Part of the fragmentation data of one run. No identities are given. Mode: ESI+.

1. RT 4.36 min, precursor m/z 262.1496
157.9451:304 171.9915:99 175.9629:238 189.9286:204 191.9305:71 193.9776:116 203.1791:55 203.9645:356 205.9493:282 207.9301:67 215.9922:316 216.9790:81 217.9671:370 219.0246:307 221.9773:115 231.0294:98 231.9820:999 233.9347:336 235.0031:205 236.2529:73 239.9815:85 246.0011:53

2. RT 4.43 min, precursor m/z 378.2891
211.1436:173 247.1147:235 248.1575:162 251.1661:173 253.1349:208 279.0783:191 298.9177:178 309.3528:166 321.9799:548 331.0043:162 334.0465:551 335.0268:235 350.1265:684 350.8803:210 351.0887:217 351.3158:174 359.0338:999 360.0054:380 361.1824:238 362.0797:217 362.9690:230 368.3106:261

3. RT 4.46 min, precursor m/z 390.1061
239.9807:84 292.0304:66 334.1573:56 344.0750:43 345.0885:72 346.1307:69 347.1220:861 348.0759:167 360.1151:124 361.0343:56 362.1007:999 363.1115:238 371.0569:39 372.0132:38 373.0108:32 375.0794:222 376.0835:56

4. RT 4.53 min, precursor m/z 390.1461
148.9971:258 240.0114:151 241.0945:204 260.0607:174 292.0577:120 329.9783:132 343.0731:93 344.1387:169 345.0493:103 347.0457:757 348.0534:185 354.0217:95 360.0548:91 361.8124:100 362.0742:999 362.8138:110 363.0542:298 365.8678:107 371.1513:219 371.3289:98 371.9751:223 372.9998:112

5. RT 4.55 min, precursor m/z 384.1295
244.0843:54 273.1637:51 282.0320:74 282.8746:49 289.0042:53 289.9821:72 313.1430:54 322.6510:52 324.0456:64 327.8032:46 338.0471:51 339.0202:59 339.8969:75 340.9939:145 355.0671:79 356.0768:999 356.8402:162 357.0974:290 366.1126:119 367.0162:74 369.8865:53 381.9280:48

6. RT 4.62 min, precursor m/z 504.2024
309.2397:50 441.0749:42 443.1428:70 446.4204:54 454.1358:48 456.8874:39 459.1761:542 460.2129:132 464.0556:43 469.1729:161 470.1219:46 475.2195:57 476.2073:66 477.1114:219 478.1270:100 484.3969:67 484.9211:71 486.1689:143 487.1728:999 488.1788:179 489.1451:40 489.4010:39

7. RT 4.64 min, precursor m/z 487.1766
296.8789:208 313.2092:207 350.9720:293 353.2054:239 371.1392:227 423.0330:198 423.9114:206 442.1153:476 445.8987:236 447.0772:253 452.0696:257 458.1202:346 459.2189:999 459.9669:342 460.1536:242 462.8804:270 466.7648:435 468.0932:380 468.9376:374 469.8387:279 470.0726:326 470.8975:351

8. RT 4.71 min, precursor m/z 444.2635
133.1545:93 177.0843:94 205.0873:203 206.1012:37 221.0910:67 249.0374:62 265.0071:35 283.1488:31 293.0989:40 310.0702:37 327.2411:30 371.1796:999 372.1652:165 373.2165:35 381.1017:94 399.1526:514 400.1073:81 425.0938:38 427.0190:35

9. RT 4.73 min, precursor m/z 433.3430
195.1274:269 223.1228:999 224.0816:95 251.0190:215 263.9946:85 333.9169:87 356.0972:102 359.0421:79 385.9879:149 388.0623:86 389.0941:106 395.9831:91 396.2075:91 397.1865:248 398.1451:215 402.2038:86 405.8503:135 414.2256:383 415.1557:575 416.1543:545 416.9709:158 417.2017:89

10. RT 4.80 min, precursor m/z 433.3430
195.1662:498 196.1645:34 223.1023:999 224.1174:132 251.0905:566 252.1255:87 397.0836:87 398.1401:32 414.0032:33 415.1411:247 416.0985:52

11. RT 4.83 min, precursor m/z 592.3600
176.9515:67 205.0324:134 355.0788:98 397.1040:103 458.1513:64 460.3273:75 492.0229:66 529.9993:108 531.7566:64 543.3868:97 545.9994:81 546.7593:88 547.2639:625 547.7666:63 549.1194:104 555.1724:88 568.1491:65 572.8039:136 573.1630:100 574.2893:136 575.1835:999 576.2343:249

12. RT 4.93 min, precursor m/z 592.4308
402.1315:461 502.0355:263 529.1371:324 531.1726:422 543.8207:309 545.7593:504 546.9340:255 547.1288:574 547.9941:268 557.1458:380 561.8409:275 564.5213:288 572.9522:832 573.2322:619 573.8964:702 574.2054:335 574.8444:416 575.1399:999 575.8507:891 576.1132:331 584.1980:280 585.0890:318

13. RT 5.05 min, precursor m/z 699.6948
456.9594:161 563.0280:183 571.1126:120 571.8658:114 627.2150:153 639.0729:151 651.9377:174 652.6843:119 653.7850:147 653.9765:141 670.0262:126 679.7663:692 679.8747:146 680.1227:181 680.8862:345 681.1396:135 681.8149:999 682.1872:160 682.7990:259 683.1957:139 690.7439:117 695.9914:173

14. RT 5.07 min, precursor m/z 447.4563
209.1514:278 210.1818:46 237.1299:999 238.1315:146 265.0723:246 266.0402:31 411.1461:33 429.1701:146 430.0775:42

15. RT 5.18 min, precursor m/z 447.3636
180.9691:76 209.1338:252 237.1305:999 238.1257:246 245.0626:50 265.0948:249 285.0634:220 303.0491:266 304.0524:85 346.8947:59 371.8658:50 385.1458:63 395.0883:56 400.9940:56 411.2419:60 412.2412:62 416.1797:59 427.8227:73 428.1428:219 429.1860:363 430.1282:109 431.1833:99

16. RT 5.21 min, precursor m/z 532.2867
205.0949:196 415.0525:158 430.9929:155 459.2392:258 472.0966:181 473.1570:172 487.0399:374 487.9530:469 490.0471:191 498.2372:174 499.5945:196 502.9235:168 503.1755:210 504.3270:202 505.2578:282 512.7129:392 513.1371:999 513.8524:319 514.1502:289 514.9325:225 515.1540:262 516.0800:154

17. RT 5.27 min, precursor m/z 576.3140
205.0351:557 363.1156:166 388.0793:155 413.1189:247 484.9661:190 498.7604:201 503.2520:724 531.1250:826 532.2949:209 540.1393:450 547.1791:314 548.1521:252 557.0648:999 557.2643:345 558.1060:310 558.8248:306 559.0961:201 560.1804:540 563.6498:165 566.5549:171 567.5170:353 569.4963:186

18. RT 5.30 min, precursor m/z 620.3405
205.0566:546 221.1493:198 337.1268:228 474.0986:150 493.1742:302 503.2279:259 514.1387:155 547.2383:999 548.2023:228 558.8923:243 572.8127:207 573.7336:259 573.9565:380 575.1872:819 576.1518:325 589.3494:162 591.3983:180 591.9590:188 601.1633:512 602.0376:280 603.1373:613 611.4915:168

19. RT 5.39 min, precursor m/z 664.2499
205.0611:388 265.1452:108 397.1620:95 551.3235:385 563.9214:100 573.2250:151 589.1113:99 591.2246:852 593.2676:114 607.3297:999 608.3055:316 617.6628:86 619.2263:559 620.2524:164 621.1960:128 628.1601:95 630.0583:117 644.2547:155 645.1119:238 646.0090:95 646.3363:93 647.1558:200

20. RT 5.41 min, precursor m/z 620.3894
309.0120:246 353.1019:239 397.0782:449 459.2885:278 463.1806:499 481.2404:324 482.0840:819 493.0901:472 513.0090:414 547.1440:376 573.7764:283 574.0428:528 583.0404:321 585.1687:325 591.2719:493 592.2390:273 600.5001:249 601.0669:999 602.0527:926 603.2135:909 605.3892:309 609.8344:236

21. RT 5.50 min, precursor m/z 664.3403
300.0221:86 495.2510:197 515.1970:193 551.3365:530 552.2579:244 591.3170:86 602.9837:111 607.2800:999 608.2719:377 616.5112:86 617.0962:148 617.5434:85 620.1905:109 628.2517:165 628.8085:85 635.1365:83 638.4365:115 644.8632:110 645.1224:189 646.0522:226 647.1819:298 648.4028:132

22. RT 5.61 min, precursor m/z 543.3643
253.0458:96 338.1109:125 398.0916:999 399.0886:170 400.1075:31 483.1353:57

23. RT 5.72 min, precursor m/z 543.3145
253.0257:134 338.0981:127 398.0887:999 399.1325:225 400.0548:47 483.0746:68 498.0198:38 524.1838:57 525.1184:34 526.0029:56 527.1021:55

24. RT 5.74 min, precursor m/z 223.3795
123.1466:152 139.1157:67 144.9906:49 149.0784:76 152.9597:199 165.1375:49 177.0840:132 178.1158:118 178.9901:124 180.0532:181 181.0551:999 191.1155:155 194.1265:204 201.2097:59 202.9906:216 203.9326:241 204.1911:74 204.9207:288 205.1354:238 206.1466:105 208.8351:140 221.1495:135

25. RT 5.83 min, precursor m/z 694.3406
243.0670:83 257.1469:46 258.0864:366 259.0726:43 525.0378:34 542.8951:37 570.0333:44 571.0160:43 613.9767:366 614.9545:141 629.9733:33 632.0248:312 632.9980:144 650.8840:44 657.9707:442 658.9865:136 674.0620:92 675.0734:60 675.9437:999 676.5547:113 676.9199:373 677.2701:34

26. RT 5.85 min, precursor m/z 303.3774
259.1567:85 285.0634:999 286.0757:170

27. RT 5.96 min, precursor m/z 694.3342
258.0515:80 385.0940:74 469.7918:87 471.7626:145 564.0229:126 564.8002:75 580.8329:146 582.8515:87 614.0113:149 614.9661:92 631.9865:135 632.8909:100 657.9345:93 658.8327:104 665.6910:94 675.0860:457 675.5165:90 676.0372:504 676.9656:999 677.1516:223 677.3316:81 678.0055:209

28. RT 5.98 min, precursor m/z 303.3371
257.0092:63 259.0590:485 260.0521:75 285.0414:999 286.0516:152

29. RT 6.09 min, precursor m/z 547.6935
232.9564:76 234.9464:38 292.9727:74 360.0229:191 360.9905:37 361.9811:76 420.0247:999 421.0074:192 422.0277:410 460.0782:61 462.0491:35

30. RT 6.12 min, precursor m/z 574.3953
180.0928:219 209.1494:228 237.1191:977 309.0746:250 442.1649:230 444.2445:520 516.0068:272 527.0045:177 527.9603:174 528.2440:310 528.7695:190 529.0046:291 530.9443:190 538.1742:516 539.2045:424 546.3741:305 552.8940:186 554.4420:174 555.2354:999 556.2219:878 557.1094:389 558.2417:379

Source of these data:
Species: Fungi
Mass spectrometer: amaZon X
Preparation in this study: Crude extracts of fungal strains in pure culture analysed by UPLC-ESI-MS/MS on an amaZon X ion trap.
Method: UPLC-ESI-MS/MS, amaZon X
Material: crude extract of pure fungal culture
Setting: root endosphere isolate
Project: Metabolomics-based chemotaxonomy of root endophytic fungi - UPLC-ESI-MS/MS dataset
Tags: Endophytes, Fungi
